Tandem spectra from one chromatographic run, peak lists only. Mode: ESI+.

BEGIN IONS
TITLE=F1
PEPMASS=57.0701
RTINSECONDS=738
53.003 100
END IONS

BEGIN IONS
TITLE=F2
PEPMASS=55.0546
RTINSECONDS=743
55.055 100
53.039 37
53.003 18
51.023 2
END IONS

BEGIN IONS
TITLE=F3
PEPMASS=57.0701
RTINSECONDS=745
53.003 100
END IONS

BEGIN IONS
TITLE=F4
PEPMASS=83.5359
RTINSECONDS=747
81.033 16
72.028 28
56.050 100
55.055 58
END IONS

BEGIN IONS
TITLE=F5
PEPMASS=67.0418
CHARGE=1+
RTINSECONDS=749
65.039 100
61.672 47
59.313 46
58.749 45
END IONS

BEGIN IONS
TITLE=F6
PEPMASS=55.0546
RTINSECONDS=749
55.055 100
53.039 37
53.003 19
END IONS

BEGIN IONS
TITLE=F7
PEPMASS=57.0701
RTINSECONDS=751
53.003 100
END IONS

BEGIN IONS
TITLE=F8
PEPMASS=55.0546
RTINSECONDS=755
55.055 100
53.039 35
53.003 18
51.023 1
END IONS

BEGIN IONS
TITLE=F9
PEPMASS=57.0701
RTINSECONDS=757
53.003 100
END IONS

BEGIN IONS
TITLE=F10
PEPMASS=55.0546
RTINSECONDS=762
55.055 100
53.039 44
53.003 17
51.023 2
END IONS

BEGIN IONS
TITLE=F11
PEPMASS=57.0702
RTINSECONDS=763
53.003 100
END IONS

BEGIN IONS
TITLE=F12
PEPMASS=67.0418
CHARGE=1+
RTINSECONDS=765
65.348 66
65.039 99
56.045 59
55.409 50
53.003 100
52.201 53
END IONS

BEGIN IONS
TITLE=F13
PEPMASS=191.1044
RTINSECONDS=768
191.106 100
173.096 11
167.976 11
163.112 12
145.101 14
73.086 5
72.950 6
END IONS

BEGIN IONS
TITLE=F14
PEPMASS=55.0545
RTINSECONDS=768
55.055 100
53.039 38
53.003 21
51.023 2
END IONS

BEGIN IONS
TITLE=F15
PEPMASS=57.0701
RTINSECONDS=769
53.003 100
END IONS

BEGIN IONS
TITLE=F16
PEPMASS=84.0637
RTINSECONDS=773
79.677 20
56.050 100
51.276 17
END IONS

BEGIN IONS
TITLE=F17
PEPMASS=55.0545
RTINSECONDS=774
55.055 100
53.039 40
53.003 18
52.573 1
END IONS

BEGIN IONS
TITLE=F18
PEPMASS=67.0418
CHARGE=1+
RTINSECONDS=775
65.039 100
64.353 37
51.805 30
END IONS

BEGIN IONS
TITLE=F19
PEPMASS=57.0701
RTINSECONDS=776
53.003 100
END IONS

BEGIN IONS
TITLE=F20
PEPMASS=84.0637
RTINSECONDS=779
62.103 22
61.712 22
58.402 20
56.050 100
END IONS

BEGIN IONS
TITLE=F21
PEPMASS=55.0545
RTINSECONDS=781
55.055 100
53.039 42
53.003 23
51.023 1
END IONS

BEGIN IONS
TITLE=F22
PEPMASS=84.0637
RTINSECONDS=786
58.721 17
56.050 100
END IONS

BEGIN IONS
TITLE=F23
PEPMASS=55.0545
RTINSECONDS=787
55.055 100
53.039 39
53.003 20
51.014 1
END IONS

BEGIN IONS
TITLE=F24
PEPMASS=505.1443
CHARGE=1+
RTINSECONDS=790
459.113 13
441.102 53
423.093 61
361.146 31
343.135 100
229.942 9
211.931 20
131.974 10
113.964 17
74.096 12
END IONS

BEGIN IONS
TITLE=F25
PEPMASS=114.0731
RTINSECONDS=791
108.958 15
104.082 1
91.057 25
90.948 61
86.071 5
73.047 6
72.937 100
72.081 4
71.029 2
END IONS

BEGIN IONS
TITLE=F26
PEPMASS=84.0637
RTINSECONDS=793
70.389 27
56.050 100
50.839 24
END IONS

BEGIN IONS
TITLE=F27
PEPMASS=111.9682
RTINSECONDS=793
111.968 12
110.025 5
107.012 13
106.963 13
98.007 100
97.009 8
89.002 72
88.952 62
88.004 5
70.942 93
END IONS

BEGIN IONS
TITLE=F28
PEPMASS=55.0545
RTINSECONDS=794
55.055 100
53.039 39
53.003 19
51.023 1
END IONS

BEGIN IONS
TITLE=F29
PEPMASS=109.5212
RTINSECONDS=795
96.009 31
90.948 3
87.004 100
86.006 4
77.998 4
72.937 3
67.054 1
END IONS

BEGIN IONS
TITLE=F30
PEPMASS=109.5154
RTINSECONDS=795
96.009 23
90.948 2
87.004 100
86.006 4
77.999 5
72.937 3
END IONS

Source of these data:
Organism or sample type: Homo sapiens
Method: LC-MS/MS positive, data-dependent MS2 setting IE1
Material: plasma (reference material SRM 1950)
Title: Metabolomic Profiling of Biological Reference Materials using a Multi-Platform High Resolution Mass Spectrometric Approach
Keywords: Metabolomics, Biofluid
